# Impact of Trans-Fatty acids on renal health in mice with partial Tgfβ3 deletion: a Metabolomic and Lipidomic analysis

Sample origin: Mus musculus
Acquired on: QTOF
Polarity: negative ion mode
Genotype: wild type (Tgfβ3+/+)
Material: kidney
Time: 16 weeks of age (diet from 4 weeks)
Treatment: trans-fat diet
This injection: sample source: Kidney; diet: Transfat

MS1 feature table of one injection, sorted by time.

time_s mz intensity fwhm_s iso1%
2013 551.866 1.0e3 6 -
2013 902.950 9.7e2 9 -
2013 565.844 9.3e2 6 -
2013 98.940 9.1e2 6 -
2013 656.965 8.7e2 8 -
2014 690.964 3.8e3 7 -
2014 672.955 3.8e3 9 -
2014 640.968 3.7e3 7 -
2014 822.945 3.7e3 9 -
2014 522.965 3.7e3 7 -
2014 572.962 3.6e3 6 -
2014 772.949 3.5e3 9 -
2014 990.944 3.4e3 9 -
2014 472.968 3.2e3 7 -
2014 451.872 3.1e3 9 -
2014 258.982 3.1e3 11 -
2014 872.941 3.0e3 12 -
2014 590.971 2.9e3 6 -
2014 654.983 2.9e3 6 -
2014 422.971 2.9e3 7 -
2014 401.877 2.8e3 8 -
2014 922.939 2.8e3 12 -
2014 478.975 2.8e3 6 -
2014 578.968 2.7e3 9 -
2014 372.975 2.7e3 8 -
2014 704.979 2.7e3 8 -
2014 528.971 2.5e3 7 -
2014 604.986 2.5e3 7 -
2014 1040.941 2.2e3 13 -
2014 403.872 2.2e3 8 -
2014 628.965 2.2e3 9 -
2014 501.869 2.0e3 9 -
2014 554.987 1.9e3 4 -
2014 728.958 1.9e3 8 -
2014 322.977 1.8e3 9 -
2014 678.961 1.8e3 9 -
2014 353.873 1.8e3 8 -
2014 778.955 1.6e3 9 -
2014 524.969 1.6e3 14 -
2014 490.977 1.5e3 5 -
2014 474.972 1.5e3 15 -
2014 308.979 1.5e3 17 -
2014 155.916 1.4e3 5 -
2014 198.893 1.4e3 12 -
2014 828.952 1.4e3 9 -
2014 312.985 1.4e3 14 -
2014 415.856 1.4e3 6 -
2014 473.283 1.3e3 8 -
2014 515.850 1.3e3 7 -
2014 878.951 1.2e3 5 -
2014 167.874 9.7e2 7 -
2014 852.956 9.7e2 13 -
2015 201.802 3.8e3 5 -
2015 305.835 3.3e3 6 -
2015 307.831 3.3e3 6 -
2015 555.817 3.2e3 4 -
2015 296.990 3.0e3 9 -
2015 240.855 2.9e3 7 -
2015 94.981 2.8e3 10 -
2015 459.818 2.7e3 4 -
2015 754.976 2.7e3 9 -
2015 205.841 2.7e3 10 -
2015 268.982 2.7e3 32 -
2015 557.814 2.6e3 5 -
2015 183.835 2.5e3 4 -
2015 804.973 2.4e3 8 -
2015 95.953 2.4e3 11 -
2015 122.895 2.2e3 13 -
2015 409.821 2.1e3 6 -
2015 972.935 2.1e3 28 -
2015 320.862 2.0e3 7 -
2015 1022.931 1.8e3 26 -
2015 93.035 1.8e3 9 -
2015 605.814 1.8e3 4 -
2015 247.879 1.7e3 6 -
2015 139.007 1.7e3 11 -
2015 200.989 1.6e3 6 -
2015 304.982 1.4e3 12 -
2015 219.846 1.2e3 5 -
2015 441.254 1.2e3 14 -
2015 702.964 1.1e3 8 -
2015 249.874 1.1e3 4 -
2015 404.986 1.0e3 6 -
2015 652.969 9.7e2 9 -
2015 602.971 9.3e2 4 -
2016 550.973 3.6e3 17 -
2016 235.858 3.3e3 10 -
2016 207.836 3.2e3 8 -
2016 397.227 3.0e3 8 -
2016 166.833 2.7e3 5 -
2016 293.900 2.7e3 5 -
2016 187.862 2.5e3 8 -
2016 500.975 2.4e3 13 -
2016 854.970 1.8e3 15 -
2016 1090.937 1.8e3 15 -
2016 292.903 1.8e3 8 -
2016 904.965 1.6e3 18 -
2016 189.859 1.5e3 6 -
2016 203.956 1.5e3 8 -
2016 203.890 1.4e3 12 -
2016 499.969 1.3e3 10 -
2016 219.885 1.3e3 6 -
2016 624.957 1.2e3 17 -
2016 441.940 1.2e3 6 -
2016 193.858 1.1e3 5 -
2016 437.944 1.1e3 5 -
2016 752.961 1.1e3 12 -
2016 802.958 1.0e3 13 -
2017 166.866 2.8e3 12 -
2017 218.890 2.8e3 7 -
2017 170.871 2.6e3 16 -
2017 183.923 2.6e3 19 -
2017 265.000 2.6e3 9 -
2017 367.920 2.4e3 7 -
2017 124.890 1.2e3 11 -
2017 130.875 1.2e3 12 -
2017 236.098 1.1e3 4 -
2017 184.877 9.6e2 13 -
2017 776.961 8.7e2 4 -
2018 426.968 3.6e3 15 -
2018 199.900 2.7e3 9 -
2018 172.869 2.4e3 18 -
2018 449.971 1.4e3 16 -
2018 227.913 1.4e3 30 -
2018 226.922 1.4e3 23 -
2018 450.977 1.3e3 15 -
2018 939.936 1.2e3 11 -
2018 243.890 1.1e3 26 -
2018 185.884 9.6e2 11 -
2019 225.916 3.9e3 29 -
2019 318.980 2.0e3 23 -
2019 182.917 1.5e3 33 -
2019 377.949 1.2e3 18 -
2019 257.936 1.0e3 13 -
2019 796.957 9.9e2 5 -
2019 448.974 9.4e2 10 -
2019 207.920 9.2e2 33 -
2019 708.955 8.7e2 17 -
2020 269.130 2.4e3 22 -
2020 337.205 2.2e3 16 -
2020 789.946 1.8e3 31 -
2020 248.963 1.3e3 19 -
2020 451.969 1.3e3 19 -
2020 371.957 1.1e3 14 -
2020 420.846 1.0e3 16 -
2020 321.211 1.0e3 12 -
2020 421.842 8.9e2 29 -
2021 129.880 2.4e3 35 -
2021 340.204 2.1e3 12 -
2021 620.963 1.4e3 11 -
2021 137.900 1.3e3 22 -
2021 570.966 1.0e3 15 -
2021 406.862 9.2e2 93 -
2022 381.232 1.4e3 8 -
2022 400.972 1.3e3 17 -
2022 189.932 1.2e3 21 -
2022 158.940 1.2e3 29 -
2022 146.898 1.1e3 116 -
2022 342.843 9.7e2 5 -
2023 174.878 2.4e3 64 -
2023 670.960 1.8e3 16 -
2023 221.967 1.7e3 27 -
2023 720.957 1.5e3 17 -
2023 57.951 1.4e3 57 -
2023 99.945 1.3e3 75 -
2023 482.815 1.0e3 38 -
2023 97.005 9.1e2 114 -
2023 147.940 9.1e2 74 -
2023 97.946 8.9e2 12 -
2024 520.969 1.1e3 17 -
2024 175.962 9.7e2 9 -
2024 455.801 8.8e2 31 -
2024 213.018 8.7e2 42 -
2025 253.922 1.4e3 9 -
2025 500.966 1.0e3 11 -
2025 224.908 9.3e2 77 -
2025 208.916 9.2e2 7 -
2026 105.014 2.4e3 42 -
2026 262.912 1.6e3 124 -
2026 130.889 1.6e3 48 -
2026 126.979 1.3e3 33 -
2026 177.975 1.0e3 49 -
2027 152.994 1.8e3 20 -
2027 221.025 1.6e3 54 -
2027 311.961 1.3e3 7 -
2027 207.991 1.2e3 21 -
2027 207.975 1.1e3 76 -
2028 173.871 2.8e3 72 -
2028 176.950 1.5e3 93 -
2028 195.026 1.1e3 58 -
2028 178.957 1.0e3 103 -
2029 123.004 3.3e3 98 -
2029 146.955 2.8e3 8 -
2029 183.008 2.8e3 86 -
2029 297.902 1.6e3 54 -
2029 295.993 1.6e3 13 -
2029 384.953 1.4e3 17 -
2029 202.929 1.4e3 40 -
2029 239.018 1.3e3 64 -
2029 86.954 1.1e3 20 -
2029 410.960 8.9e2 108 -
2030 200.998 2.8e3 252 -
2030 218.884 1.4e3 15 -
2030 336.877 8.7e2 25 -
2031 100.953 1.4e3 30 -
2031 140.995 1.2e3 29 -
2032 90.998 3.3e3 42 -
2032 119.010 1.9e3 69 -
2032 209.005 1.3e3 26 -
2032 327.969 1.2e3 48 -
2032 144.944 1.1e3 30 -
2032 132.941 9.2e2 60 -
2032 106.992 8.9e2 47 -
2032 278.853 8.7e2 54 -
2033 225.001 1.7e3 64 -
2033 263.866 1.2e3 48 -
2033 258.934 1.1e3 37 -
2033 208.915 1.1e3 65 -
2033 810.529 9.6e2 49 -
2033 220.937 9.0e2 18 -
2033 336.872 8.9e2 9 -
2034 218.869 3.0e3 69 -
2034 262.860 2.6e3 66 -
2034 193.029 1.6e3 29 -
2034 311.963 1.5e3 48 -
2035 283.008 1.5e3 86 -
2035 117.933 9.9e2 65 -
2036 181.977 1.7e3 46 -
2036 332.175 1.3e3 44 -
2037 151.891 1.4e3 56 -
2037 420.843 1.3e3 8 -
2037 238.979 1.0e3 16 -
2038 281.967 2.2e3 13 33
2038 187.963 8.7e2 15 -
2039 248.965 1.1e3 14 -
2040 323.908 8.7e2 8 -
2042 176.979 1.5e3 34 -
2042 66.995 1.2e3 49 -
2042 366.907 1.1e3 39 -
2042 179.911 1.1e3 63 -
2042 353.860 9.6e2 45 -
2043 282.011 2.5e3 126 -
2043 253.921 1.5e3 49 -
2043 248.962 1.3e3 17 -
2044 310.965 1.9e3 29 -
2045 238.979 1.0e3 4 -
2046 255.943 1.1e3 19 -
2047 295.990 1.5e3 23 -
2049 227.999 1.8e3 92 -
2050 237.020 1.5e3 124 -
2050 238.975 8.9e2 12 -
2051 152.994 1.8e3 32 -
2053 384.953 1.3e3 16 -
2053 237.977 1.2e3 97 -
2053 132.990 9.8e2 46 -
2054 209.006 9.5e2 112 -
2056 431.983 1.5e3 8 -
2057 281.969 2.4e3 160 -
2058 257.008 1.8e3 162 -
2058 433.972 9.0e2 35 -
2059 356.988 8.9e2 75 -
2060 226.920 8.9e2 12 -
2060 64.999 8.9e2 20 -
2061 256.012 3.0e3 210 -
2063 235.925 2.0e3 9 -
2063 432.001 1.1e3 39 -
2064 426.892 1.0e3 166 -
2064 182.915 1.0e3 21 -
2065 330.954 1.7e3 25 -
2066 384.954 1.5e3 10 -
2067 239.905 1.6e3 65 -
2067 310.986 1.3e3 38 -
2067 100.953 1.2e3 43 -
2068 241.071 1.2e3 53 -
2068 248.966 1.0e3 25 -
2070 594.963 3.1e3 178 -
2072 337.205 1.0e3 47 -
2072 184.505 9.2e2 40 -
2075 253.926 1.1e3 11 -
2076 307.969 9.0e2 128 -
2077 386.984 1.2e3 127 -
2077 297.903 1.2e3 40 -
2078 264.907 9.5e2 28 -
2079 218.885 1.2e3 44 -
2080 420.845 1.3e3 160 -
2081 182.915 9.0e2 12 -
2083 140.942 1.2e3 111 -
2083 248.964 9.6e2 17 -
2083 160.895 8.7e2 99 -
2084 146.955 2.4e3 52 -
2084 216.949 8.9e2 44 -
2085 444.020 9.2e2 126 -
2088 184.003 1.6e3 88 -
2088 140.995 9.7e2 12 -
2089 218.980 1.1e3 11 -
2093 117.933 9.0e2 94 -
2094 327.971 9.8e2 11 -
2095 151.890 1.3e3 84 -
2098 152.994 1.6e3 60 -
2098 369.012 8.8e2 210 -
2100 227.913 1.1e3 138 -
2100 268.982 8.8e2 58 -
2101 99.945 9.7e2 21 -
2102 242.985 1.2e3 37 -
2103 145.946 1.5e3 8 -
2103 248.962 1.0e3 10 -
2103 213.018 8.7e2 155 -
2109 384.953 1.0e3 17 -
2110 221.971 1.2e3 13 -
2110 371.955 9.7e2 51 -
2110 248.965 8.8e2 8 -
2111 311.965 1.3e3 18 -
2113 504.026 8.7e2 108 -
2114 182.916 9.2e2 21 -
2114 208.985 8.9e2 23 -
2115 218.885 1.1e3 21 -
2115 432.001 1.0e3 98 -
2115 230.012 9.8e2 127 -
2116 345.957 9.0e2 200 -
2117 310.986 1.2e3 43 -
2120 938.932 2.7e3 98 28
2120 236.968 1.1e3 14 -
2121 301.035 1.1e3 40 -
2121 100.953 9.2e2 33 -
2122 221.974 1.2e3 8 -
2124 255.943 1.2e3 105 -
2124 365.921 9.3e2 11 -
2128 218.982 1.1e3 209 -
2129 297.902 9.4e2 16 -
2130 144.943 9.0e2 227 -
2131 242.983 9.0e2 20 -
2133 253.999 9.2e2 83 -
2134 248.962 1.0e3 15 -
2134 176.950 9.7e2 50 -
2135 831.950 9.9e2 96 -
2136 146.955 2.0e3 5 -
2136 363.926 1.0e3 159 -
2136 297.905 9.2e2 20 -
2137 444.973 9.2e2 134 -
2139 311.962 1.3e3 102 -
2140 253.922 1.5e3 32 -
2142 186.933 1.0e3 9 -
2144 327.968 1.0e3 55 -
2147 253.925 1.2e3 10 -
2149 365.921 9.2e2 19 -
2150 235.925 1.9e3 39 -
2156 158.948 1.0e3 69 -
2158 236.953 1.3e3 13 -
2160 145.947 1.2e3 7 -
2161 154.991 3.8e3 86 -
2161 248.963 1.1e3 33 -
2161 218.885 1.1e3 90 -
2161 386.984 1.0e3 89 -
2161 297.902 9.4e2 12 -
2161 236.969 8.8e2 18 -
2162 289.907 1.2e3 125 -
2163 255.943 1.2e3 55 -
2165 310.985 8.9e2 23 -
2166 146.956 1.9e3 97 -
2167 221.971 9.6e2 9 -
2169 236.951 1.4e3 29 -
2169 152.994 1.3e3 23 -
2174 186.935 9.9e2 54 -
2176 176.951 1.1e3 11 -
2180 221.965 1.3e3 16 -
2181 297.903 1.2e3 24 -
2182 365.920 9.5e2 60 -
2182 242.985 9.3e2 13 -
2185 327.971 8.7e2 16 -
2193 158.946 1.1e3 11 -
2197 327.184 9.6e2 122 -
2198 151.890 1.1e3 83 -
2198 122.949 1.0e3 83 -
2200 235.925 1.8e3 20 -
2202 100.953 9.3e2 18 -
2202 181.977 8.8e2 14 -
2203 248.966 9.3e2 13 -
2207 431.977 1.1e3 9 -
2207 432.001 8.7e2 15 -
2208 478.068 9.2e2 122 -
2209 255.942 1.3e3 43 -
2213 235.925 1.7e3 9 -
2214 209.928 1.2e3 82 -
2215 164.895 9.1e2 70 -
2216 152.995 1.3e3 23 -
2216 631.963 1.1e3 128 -
2217 180.916 1.9e3 26 -
2217 102.933 8.9e2 55 -
2219 371.957 9.0e2 61 -
2221 310.986 9.3e2 68 -
2223 227.911 8.7e2 36 -
2226 180.900 1.6e3 26 -
2226 242.982 9.7e2 96 -
2228 239.905 1.9e3 106 -
2228 365.920 1.0e3 59 -
2231 431.976 9.3e2 51 -
2233 152.995 1.4e3 18 -
2234 297.906 8.8e2 7 -
2236 292.984 1.0e3 31 -
2236 158.949 9.5e2 74 -
